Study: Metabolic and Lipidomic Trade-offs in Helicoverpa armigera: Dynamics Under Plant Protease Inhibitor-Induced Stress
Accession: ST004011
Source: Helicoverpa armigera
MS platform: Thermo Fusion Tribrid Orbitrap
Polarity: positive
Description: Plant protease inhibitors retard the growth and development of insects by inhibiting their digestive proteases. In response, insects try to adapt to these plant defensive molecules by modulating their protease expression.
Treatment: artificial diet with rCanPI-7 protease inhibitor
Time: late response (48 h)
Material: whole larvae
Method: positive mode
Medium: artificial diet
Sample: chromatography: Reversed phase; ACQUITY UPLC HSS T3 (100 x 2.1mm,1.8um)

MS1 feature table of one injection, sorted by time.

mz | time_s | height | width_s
846.544 | 281 | 2.2e5 | 39
261.219 | 281 | 2.0e5 | 15
328.355 | 281 | 1.3e5 | 16
445.251 | 281 | 1.2e5 | 11
350.324 | 281 | 9.0e4 | 16
441.370 | 281 | 7.0e4 | 13
349.212 | 281 | 6.9e4 | 13
333.238 | 283 | 5.9e5 | 16
328.282 | 283 | 2.0e5 | 18
798.619 | 283 | 1.2e5 | 11
425.296 | 283 | 8.2e4 | 11
300.288 | 284 | 4.6e5 | 15
677.398 | 284 | 2.7e5 | 13
356.313 | 284 | 1.5e5 | 24
409.303 | 284 | 6.6e4 | 11
314.340 | 286 | 1.0e6 | 15
672.449 | 286 | 4.2e5 | 18
655.416 | 286 | 3.0e5 | 11
1008.647 | 286 | 1.9e5 | 11
1030.630 | 286 | 1.0e5 | 9
594.360 | 286 | 8.7e4 | 18
355.366 | 286 | 8.6e4 | 13
370.402 | 286 | 6.7e4 | 18
360.308 | 288 | 1.4e6 | 15
332.277 | 288 | 7.6e5 | 15
353.206 | 288 | 7.4e5 | 11
301.235 | 288 | 6.2e5 | 16
241.178 | 288 | 5.2e5 | 15
821.512 | 288 | 2.9e5 | 11
651.476 | 288 | 2.8e5 | 9
346.293 | 288 | 1.5e5 | 11
359.288 | 288 | 1.5e5 | 11
750.311 | 288 | 7.3e4 | 22
650.436 | 290 | 3.1e5 | 31
315.263 | 290 | 1.0e5 | 13
1163.693 | 292 | 4.0e5 | 13
628.423 | 292 | 2.9e5 | 18
973.527 | 294 | 2.6e5 | 7
430.386 | 294 | 8.5e4 | 15
335.340 | 294 | 6.8e4 | 24
1143.563 | 294 | 6.7e4 | 7
702.489 | 295 | 1.3e6 | 13
682.358 | 295 | 1.1e6 | 11
558.339 | 295 | 7.4e5 | 13
606.410 | 295 | 3.4e5 | 18
681.338 | 295 | 3.1e5 | 9
541.313 | 295 | 2.7e5 | 35
968.572 | 295 | 2.5e5 | 9
675.257 | 295 | 1.4e5 | 15
1138.607 | 295 | 1.3e5 | 9
404.324 | 295 | 1.1e5 | 18
586.370 | 295 | 1.1e5 | 7
668.343 | 295 | 7.5e4 | 15
657.432 | 297 | 7.8e5 | 18
701.469 | 297 | 7.6e5 | 17
830.549 | 297 | 6.1e5 | 35
584.397 | 297 | 4.7e5 | 17
834.521 | 297 | 2.7e5 | 23
688.474 | 297 | 1.5e5 | 13
682.324 | 297 | 1.3e5 | 18
663.477 | 297 | 1.0e5 | 23
639.421 | 297 | 7.3e4 | 15
527.296 | 297 | 7.1e4 | 17
747.401 | 299 | 1.4e6 | 11
812.539 | 299 | 1.1e6 | 22
814.555 | 299 | 7.0e5 | 17
727.270 | 299 | 2.6e5 | 11
836.537 | 299 | 2.2e5 | 19
1083.725 | 299 | 1.7e5 | 11
852.531 | 299 | 1.6e5 | 23
575.255 | 299 | 1.6e5 | 11
545.308 | 299 | 1.4e5 | 18
427.386 | 299 | 9.7e4 | 15
815.388 | 299 | 9.0e4 | 11
1106.734 | 299 | 8.7e4 | 19
562.384 | 301 | 6.4e5 | 17
413.334 | 301 | 3.6e5 | 13
495.287 | 301 | 1.9e5 | 13
626.496 | 301 | 1.9e5 | 32
256.262 | 301 | 1.5e5 | 17
656.506 | 301 | 1.1e5 | 19
287.220 | 301 | 8.8e4 | 86
770.492 | 301 | 8.2e4 | 17
609.469 | 301 | 7.0e4 | 21
387.308 | 303 | 1.1e6 | 13
572.365 | 303 | 8.8e5 | 15
422.345 | 303 | 5.1e5 | 13
483.271 | 303 | 5.1e5 | 15
443.274 | 303 | 3.6e5 | 15
405.318 | 303 | 2.7e5 | 13
445.251 | 303 | 1.6e5 | 15
653.432 | 303 | 1.5e5 | 17
647.354 | 303 | 1.4e5 | 15
850.515 | 303 | 1.1e5 | 23
435.316 | 303 | 1.0e5 | 13
642.490 | 303 | 8.8e4 | 17
721.532 | 303 | 8.4e4 | 24
743.514 | 303 | 6.9e4 | 11
540.371 | 305 | 1.0e6 | 13
828.533 | 305 | 4.8e5 | 37
810.523 | 305 | 4.7e5 | 34
544.333 | 305 | 4.5e5 | 26
288.920 | 305 | 2.9e5 | 87
1062.708 | 305 | 2.4e5 | 15
505.253 | 305 | 1.3e5 | 25
669.336 | 305 | 1.1e5 | 13
688.516 | 305 | 8.2e4 | 109
647.446 | 305 | 8.0e4 | 19
640.352 | 305 | 8.0e4 | 19
380.313 | 305 | 8.0e4 | 7
768.476 | 305 | 7.4e4 | 22
622.464 | 305 | 7.3e4 | 66
690.453 | 305 | 6.8e4 | 13
651.417 | 305 | 6.6e4 | 15
1018.682 | 307 | 6.7e5 | 13
631.451 | 307 | 3.8e5 | 28
692.411 | 307 | 1.6e5 | 15
484.302 | 307 | 1.2e5 | 12
761.480 | 307 | 1.1e5 | 12
783.462 | 307 | 7.9e4 | 12
589.425 | 307 | 7.5e4 | 19
518.358 | 308 | 1.5e6 | 13
326.303 | 308 | 7.6e5 | 15
513.318 | 308 | 3.1e5 | 15
542.318 | 308 | 2.4e5 | 23
348.285 | 308 | 1.6e5 | 15
832.505 | 308 | 1.2e5 | 25
645.430 | 308 | 1.1e5 | 28
542.386 | 308 | 8.8e4 | 12
641.431 | 308 | 8.1e4 | 15
851.519 | 308 | 6.9e4 | 19
661.461 | 308 | 6.6e4 | 36
496.345 | 310 | 1.5e6 | 13
974.656 | 310 | 1.2e6 | 15
372.345 | 310 | 6.5e5 | 15
614.337 | 310 | 3.6e5 | 34
548.356 | 310 | 1.8e5 | 23
337.271 | 310 | 1.7e5 | 17
562.323 | 310 | 1.5e5 | 25
328.282 | 310 | 1.1e5 | 15
558.375 | 310 | 1.0e5 | 21
487.831 | 310 | 9.6e4 | 15
526.284 | 310 | 8.3e4 | 17
524.391 | 310 | 7.7e4 | 15
482.321 | 312 | 9.6e5 | 17
454.386 | 312 | 3.3e5 | 21
356.350 | 312 | 2.6e5 | 17
520.374 | 312 | 1.5e5 | 15
504.304 | 312 | 1.5e5 | 13
524.344 | 312 | 7.5e4 | 11
518.401 | 312 | 7.2e4 | 12
563.262 | 312 | 7.0e4 | 15
617.341 | 314 | 8.3e5 | 11
498.360 | 314 | 3.8e5 | 13
669.354 | 314 | 2.0e5 | 13
619.417 | 314 | 1.7e5 | 15
624.443 | 314 | 1.7e5 | 13
508.336 | 314 | 1.5e5 | 34
623.423 | 314 | 1.4e5 | 10
284.329 | 314 | 1.3e5 | 34
496.417 | 316 | 1.2e6 | 17
474.332 | 316 | 6.8e5 | 13
676.450 | 316 | 1.8e5 | 23
978.688 | 316 | 1.5e5 | 13
357.313 | 316 | 1.4e5 | 13
386.360 | 316 | 1.2e5 | 15
339.302 | 316 | 8.5e4 | 11
465.818 | 316 | 8.3e4 | 13
589.389 | 316 | 7.4e4 | 28
535.300 | 316 | 7.1e4 | 17
577.408 | 316 | 6.8e4 | 21
374.360 | 318 | 1.5e5 | 26
891.560 | 318 | 9.0e4 | 11
298.345 | 318 | 7.3e4 | 23
503.253 | 318 | 7.0e4 | 13
934.662 | 320 | 3.6e5 | 13
476.347 | 320 | 3.4e5 | 13
597.404 | 320 | 2.3e5 | 21
556.438 | 320 | 9.5e4 | 163
563.345 | 322 | 1.4e6 | 15
531.365 | 322 | 8.4e5 | 26
452.391 | 322 | 8.3e5 | 17
541.363 | 322 | 5.0e5 | 13
411.301 | 322 | 2.2e5 | 13
472.433 | 322 | 1.4e5 | 15
341.303 | 322 | 1.2e5 | 43
847.532 | 322 | 1.1e5 | 7
579.319 | 322 | 8.7e4 | 11
416.371 | 322 | 7.3e4 | 19
890.635 | 324 | 8.1e5 | 13
575.391 | 324 | 5.8e5 | 23
335.253 | 324 | 4.4e5 | 17
299.256 | 324 | 2.7e5 | 25
330.298 | 324 | 1.7e5 | 17
1132.750 | 324 | 1.2e5 | 17
555.394 | 324 | 1.1e5 | 19
687.477 | 324 | 8.4e4 | 22
472.396 | 324 | 7.9e4 | 21
509.352 | 326 | 7.0e5 | 13
533.381 | 326 | 1.7e5 | 13
